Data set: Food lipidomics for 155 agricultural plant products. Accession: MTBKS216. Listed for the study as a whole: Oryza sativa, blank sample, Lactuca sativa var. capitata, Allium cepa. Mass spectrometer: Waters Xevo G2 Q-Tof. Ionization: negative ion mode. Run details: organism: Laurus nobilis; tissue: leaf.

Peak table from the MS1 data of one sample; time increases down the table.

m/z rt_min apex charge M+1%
219.843 12.66 5.2e2 - -
693.443 12.66 3.2e2 - -
134.038 12.66 3.1e2 - -
693.455 12.67 3.9e2 - -
187.943 12.67 2.8e2 - -
146.965 12.67 6.1e2 - -
139.052 12.67 3.1e2 - -
673.486 12.68 3.4e2 - -
670.443 12.68 2.9e2 - -
134.033 12.68 2.1e2 - -
691.440 12.68 4.4e2 - -
288.759 12.68 3.2e2 - -
756.451 12.70 1.9e2 - -
219.847 12.71 5.3e2 - -
693.453 12.72 5.9e2 - -
221.844 12.72 4.9e2 - -
146.968 12.72 3.8e2 - -
123.058 12.72 2.9e2 - -
195.812 12.72 4.0e2 - -
187.943 12.72 3.1e2 - -
107.024 12.72 2.0e2 - -
322.718 12.72 6.5e2 - -
133.017 12.72 2.3e2 - -
199.805 12.72 1.9e2 - -
257.822 12.73 5.3e2 - -
121.038 12.73 2.8e2 - -
144.882 12.74 5.2e2 - -
324.719 12.74 5.0e2 - -
299.201 12.74 3.7e2 - -
231.931 12.74 3.6e2 - -
197.810 12.74 3.5e2 - -
134.036 12.74 2.9e2 - -
162.842 12.75 5.3e2 - -
261.894 12.75 1.9e2 - -
670.454 12.75 4.0e2 - -
673.484 12.76 4.7e2 - -
697.494 12.76 4.1e2 - -
100.933 12.76 7.6e2 - -
255.821 12.76 2.1e2 - -
322.719 12.77 7.7e2 - -
106.041 12.77 3.8e2 - -
187.942 12.77 3.8e2 - -
189.864 12.77 2.7e2 - -
174.959 12.77 2.6e2 - -
109.041 12.77 8.6e2 - -
133.012 12.77 2.4e2 - -
286.758 12.77 2.0e2 - -
697.474 12.78 4.4e2 - -
158.975 12.78 7.9e2 - -
187.857 12.79 3.9e2 - -
257.818 12.79 2.5e2 - -
144.878 12.80 6.4e2 - -
146.964 12.80 2.1e2 - -
197.807 12.80 5.6e2 - -
191.018 12.80 3.5e2 - -
756.440 12.80 3.3e2 - -
195.812 12.80 3.2e2 - -
182.839 12.80 2.9e2 - -
134.034 12.80 2.5e2 - -
187.941 12.81 3.8e2 - -
141.871 12.81 2.3e2 - -
142.883 12.81 4.3e2 - -
137.032 12.82 6.1e2 - -
297.868 12.82 1.9e2 - -
299.203 12.82 3.0e2 - -
133.013 12.82 2.6e2 - -
110.038 12.82 2.0e2 - -
187.865 12.83 2.7e2 - -
696.470 12.83 3.1e2 - -
146.967 12.83 2.5e2 - -
121.041 12.83 2.0e2 - -
182.834 12.84 3.7e2 - -
160.843 12.84 2.3e2 - -
191.021 12.84 4.8e2 - -
320.716 12.84 4.4e2 - -
261.885 12.84 3.2e2 - -
324.712 12.85 3.1e2 - -
162.841 12.85 3.0e2 - -
187.859 12.85 2.3e2 - -
318.718 12.86 3.3e2 - -
214.881 12.86 2.5e2 - -
670.460 12.86 3.7e2 - -
322.719 12.86 4.7e2 - -
111.009 12.87 3.2e2 - -
148.053 12.87 2.6e2 - -
693.456 12.88 3.8e2 - -
189.858 12.88 4.5e2 - -
123.055 12.88 3.3e2 - -
672.467 12.88 2.9e2 - -
141.867 12.89 4.5e2 - -
669.448 12.89 6.1e2 - -
144.882 12.89 3.5e2 - -
671.461 12.90 8.2e2 - -
107.026 12.90 3.8e2 - -
671.475 12.91 6.6e2 - -
261.890 12.91 4.1e2 - -
257.822 12.91 2.7e2 - -
693.445 12.91 5.0e2 - -
186.865 12.91 4.8e2 - -
100.930 12.91 4.3e2 - -
255.828 12.91 2.8e2 - -
106.043 12.92 4.6e2 - -
189.856 12.92 3.1e2 - -
133.011 12.93 3.4e2 - -
221.846 12.94 4.2e2 - -
255.824 12.94 3.1e2 - -
695.463 12.94 5.2e2 - -
146.968 12.94 3.5e2 - -
142.885 12.94 5.4e2 - -
197.807 12.94 2.9e2 - -
669.459 12.96 5.3e2 1 51
324.717 12.96 3.7e2 - -
189.858 12.96 3.0e2 - -
182.838 12.96 2.9e2 - -
697.484 12.96 2.3e2 - -
187.865 12.97 2.4e2 - -
158.977 12.98 5.4e2 - -
191.022 12.99 3.2e2 - -
162.838 12.99 3.5e2 - -
219.847 13.00 7.4e2 - -
187.859 13.00 2.2e2 - -
134.038 13.02 3.2e2 - -
670.454 13.02 2.1e2 - -
106.040 13.02 2.8e2 - -
304.912 13.02 2.0e2 - -
221.847 13.03 4.9e2 - -
321.901 13.03 2.1e2 - -
219.843 13.04 6.3e2 - -
322.713 13.04 4.0e2 - -
187.859 13.04 2.9e2 - -
182.838 13.04 2.0e2 - -
320.716 13.05 6.1e2 - -
191.020 13.05 5.0e2 - -
162.838 13.05 4.6e2 - -
107.025 13.05 3.0e2 - -
123.053 13.06 3.1e2 - -
144.885 13.07 8.0e2 - -
122.041 13.08 2.2e2 - -
322.717 13.08 5.4e2 - -
187.863 13.08 5.2e2 - -
304.914 13.08 2.2e2 - -
134.036 13.09 3.3e2 - -
134.865 13.09 2.3e2 - -
261.895 13.09 2.1e2 - -
324.717 13.09 3.5e2 - -
221.845 13.10 4.0e2 - -
188.971 13.10 2.4e2 - -
144.880 13.11 3.9e2 - -
164.834 13.11 2.1e2 - -
160.840 13.12 5.2e2 - -
142.880 13.12 4.1e2 - -
137.011 13.12 2.4e2 - -
146.963 13.12 2.8e2 - -
148.050 13.13 2.0e2 - -
142.885 13.14 2.7e2 - -
191.023 13.14 1.9e2 - -
109.038 13.15 8.5e2 - -
669.449 13.15 3.3e2 - -
100.930 13.16 3.8e2 - -
671.468 13.16 4.6e2 - -
134.868 13.17 5.1e2 - -
261.896 13.17 3.9e2 - -
144.883 13.17 4.4e2 - -
255.820 13.17 3.3e2 - -
257.820 13.19 3.8e2 - -
136.051 13.19 2.2e2 - -
303.941 13.20 4.4e2 - -
191.023 13.20 2.2e2 - -
132.866 13.20 3.8e2 - -
107.024 13.20 1.9e2 - -
137.005 13.21 2.7e2 - -
320.720 13.21 4.5e2 - -
146.037 13.21 2.6e2 - -
191.020 13.22 6.7e2 - -
160.843 13.22 5.8e2 - -
182.834 13.22 2.8e2 - -
141.869 13.22 2.2e2 - -
322.716 13.23 8.2e2 - -
180.922 13.23 4.0e2 - -
189.853 13.23 3.0e2 - -
671.466 13.23 2.2e2 - -
121.040 13.24 2.5e2 - -
142.886 13.24 6.2e2 - -
324.708 13.24 2.2e2 - -
134.863 13.25 4.4e2 - -
106.039 13.25 2.0e2 - -
162.838 13.26 4.5e2 - -
180.919 13.26 2.0e2 - -
132.866 13.27 3.6e2 - -
322.714 13.27 6.2e2 - -
320.718 13.27 5.7e2 - -
168.890 13.28 3.3e2 - -
136.053 13.28 2.1e2 - -
195.811 13.28 4.2e2 - -
123.053 13.28 3.1e2 - -
137.011 13.28 2.3e2 - -
142.884 13.28 2.0e2 - -
174.957 13.29 5.0e2 - -
197.811 13.29 3.4e2 - -
219.843 13.29 7.9e2 - -
134.034 13.29 4.3e2 - -
210.950 13.29 2.5e2 - -
187.864 13.30 4.4e2 - -
189.858 13.30 3.1e2 - -
669.449 13.30 2.4e2 - -
318.722 13.30 2.1e2 - -
255.827 13.30 3.5e2 - -
106.036 13.30 3.2e2 - -
144.881 13.31 4.0e2 - -
320.714 13.31 4.5e2 - -
164.835 13.32 2.2e2 - -
111.008 13.33 6.3e2 - -
182.925 13.33 5.1e2 - -
341.048 13.33 2.4e2 - -
162.839 13.33 5.0e2 - -
324.711 13.34 3.7e2 - -
141.864 13.34 2.7e2 - -
119.025 13.34 8.1e2 - -
221.846 13.34 6.4e2 - -
141.869 13.34 6.0e2 - -
134.037 13.34 2.7e2 - -
180.927 13.34 2.5e2 - -
146.963 13.35 2.2e2 - -
121.040 13.36 2.7e2 - -
320.717 13.37 6.9e2 - -
167.875 13.37 2.0e2 - -
160.845 13.37 4.4e2 - -
182.920 13.37 2.9e2 - -
130.963 13.37 2.7e2 - -
226.894 13.37 2.7e2 - -
221.842 13.38 6.1e2 - -
160.842 13.38 3.8e2 - -
111.008 13.38 3.6e2 - -
671.442 13.38 1.9e2 - -
136.049 13.39 6.8e2 - -
257.819 13.39 4.3e2 - -
107.025 13.39 3.0e2 - -
180.924 13.39 2.7e2 - -
255.828 13.39 2.5e2 - -
210.948 13.39 4.4e2 - -
174.959 13.40 3.1e2 - -
189.856 13.41 2.5e2 - -
144.883 13.42 2.9e2 - -
182.923 13.42 2.8e2 - -
106.039 13.43 5.4e2 - -
168.886 13.43 2.9e2 - -
133.011 13.43 2.3e2 - -
160.842 13.44 5.7e2 - -
195.814 13.44 3.4e2 - -
187.864 13.45 5.7e2 - -
180.920 13.45 4.0e2 - -
197.810 13.46 5.0e2 - -
261.889 13.47 2.2e2 - -
219.848 13.47 8.3e2 - -
191.018 13.47 3.8e2 - -
276.743 13.48 5.4e2 - -
195.809 13.48 2.6e2 - -
257.820 13.48 4.7e2 - -
182.839 13.48 2.7e2 - -
136.863 13.48 2.3e2 - -
671.468 13.49 3.2e2 - -
119.024 13.49 2.6e2 - -
255.822 13.50 6.5e2 - -
160.840 13.50 4.2e2 - -
109.041 13.50 7.1e2 - -
141.868 13.50 6.6e2 - -
133.014 13.50 2.0e2 - -
322.716 13.51 4.6e2 - -
320.722 13.51 4.1e2 - -
134.038 13.51 2.1e2 - -
144.882 13.52 3.8e2 - -
123.057 13.53 4.4e2 - -
132.868 13.53 5.5e2 - -
142.878 13.53 4.6e2 - -
180.924 13.53 4.3e2 - -
121.043 13.53 2.4e2 - -
160.844 13.54 6.0e2 - -
178.979 13.54 3.3e2 - -
232.767 13.54 2.2e2 - -
303.939 13.55 2.3e2 - -
146.962 13.55 2.0e2 - -
195.812 13.55 6.2e2 - -
197.808 13.56 7.0e2 - -
168.886 13.56 2.1e2 - -
143.868 13.56 2.7e2 - -
144.885 13.56 2.4e2 - -
221.850 13.57 2.8e2 - -
210.956 13.58 5.5e2 - -
197.810 13.58 3.6e2 - -
106.043 13.58 4.2e2 - -
189.859 13.58 3.2e2 - -
136.862 13.58 2.6e2 - -
219.844 13.59 7.2e2 - -
191.021 13.59 6.4e2 - -
261.893 13.59 2.7e2 - -
121.040 13.59 2.6e2 - -
141.867 13.59 2.5e2 - -
219.848 13.60 5.6e2 - -
123.057 13.60 3.4e2 - -
187.863 13.60 2.5e2 - -
162.839 13.60 3.4e2 - -
191.015 13.60 2.1e2 - -
322.714 13.61 5.6e2 - -
142.883 13.61 3.3e2 - -
144.881 13.61 3.4e2 - -
132.869 13.61 5.1e2 - -
136.051 13.62 3.5e2 - -
255.825 13.62 3.1e2 - -
199.803 13.63 6.5e2 - -
195.813 13.64 4.5e2 - -
263.890 13.65 4.6e2 - -
160.844 13.65 4.0e2 - -
106.038 13.65 3.0e2 - -
324.714 13.66 2.4e2 - -
197.809 13.66 4.1e2 - -
219.844 13.67 7.0e2 - -
111.004 13.67 3.2e2 - -
132.866 13.67 3.6e2 - -
276.741 13.67 3.4e2 - -
257.827 13.67 2.3e2 - -
180.921 13.69 5.4e2 - -
130.037 13.69 3.5e2 - -
137.009 13.69 3.3e2 - -
318.723 13.69 2.2e2 - -
182.921 13.70 5.4e2 - -
174.953 13.70 2.3e2 - -
136.864 13.70 2.6e2 - -
261.887 13.70 2.4e2 - -
324.708 13.70 2.2e2 - -
141.871 13.70 2.1e2 - -
210.951 13.71 4.7e2 - -
160.844 13.71 4.3e2 - -
146.940 13.71 2.2e2 - -
100.934 13.72 5.0e2 - -
322.708 13.72 6.6e2 - -
111.009 13.73 4.6e2 - -
142.886 13.74 4.3e2 - -
187.861 13.75 4.2e2 - -
195.809 13.75 3.8e2 - -
199.809 13.75 2.1e2 - -
178.980 13.75 3.3e2 - -
144.880 13.75 3.1e2 - -
324.715 13.75 2.8e2 - -
134.867 13.76 7.5e2 - -
160.844 13.76 3.8e2 - -
116.027 13.76 3.0e2 - -
180.842 13.77 8.0e2 - -
257.822 13.77 6.2e2 - -
182.838 13.78 3.5e2 - -
136.863 13.78 2.9e2 - -
278.742 13.78 2.4e2 - -
162.840 13.78 4.2e2 - -
320.711 13.78 3.4e2 - -
133.044 13.79 4.0e2 - -
180.922 13.79 6.4e2 - -
199.803 13.79 3.7e2 - -
132.867 13.79 6.2e2 - -
189.860 13.79 3.1e2 - -
109.041 13.80 7.1e2 - -
219.850 13.80 6.3e2 - -
182.923 13.80 2.6e2 - -
195.809 13.81 3.7e2 - -
137.010 13.81 2.0e2 - -
144.877 13.82 7.6e2 - -
324.710 13.83 5.4e2 - -
100.932 13.83 3.6e2 - -
180.930 13.83 2.2e2 - -
210.950 13.83 4.1e2 - -
136.869 13.83 2.8e2 - -
199.809 13.84 3.3e2 - -
187.863 13.84 3.2e2 - -
195.812 13.84 4.1e2 - -
107.027 13.84 3.4e2 - -
221.843 13.85 5.2e2 - -
123.056 13.86 2.2e2 - -
136.863 13.86 2.2e2 - -
197.806 13.86 7.6e2 - -
133.012 13.86 2.2e2 - -
278.737 13.86 3.7e2 - -
197.811 13.86 3.1e2 - -
206.971 13.87 4.8e2 - -
182.920 13.87 5.4e2 - -
100.932 13.87 3.2e2 - -
142.884 13.87 2.4e2 - -
144.884 13.88 2.9e2 - -
180.924 13.88 2.8e2 - -
255.828 13.89 6.5e2 - -
221.845 13.89 5.0e2 - -
189.856 13.89 3.0e2 - -
276.741 13.89 2.3e2 - -
133.016 13.89 2.1e2 - -
130.040 13.90 4.3e2 - -
303.938 13.90 1.9e2 - -
191.021 13.90 6.2e2 - -
197.809 13.91 4.6e2 - -
142.882 13.91 3.8e2 - -
160.842 13.91 3.0e2 - -
322.717 13.91 4.0e2 - -
187.867 13.91 3.6e2 - -
278.737 13.91 2.4e2 - -
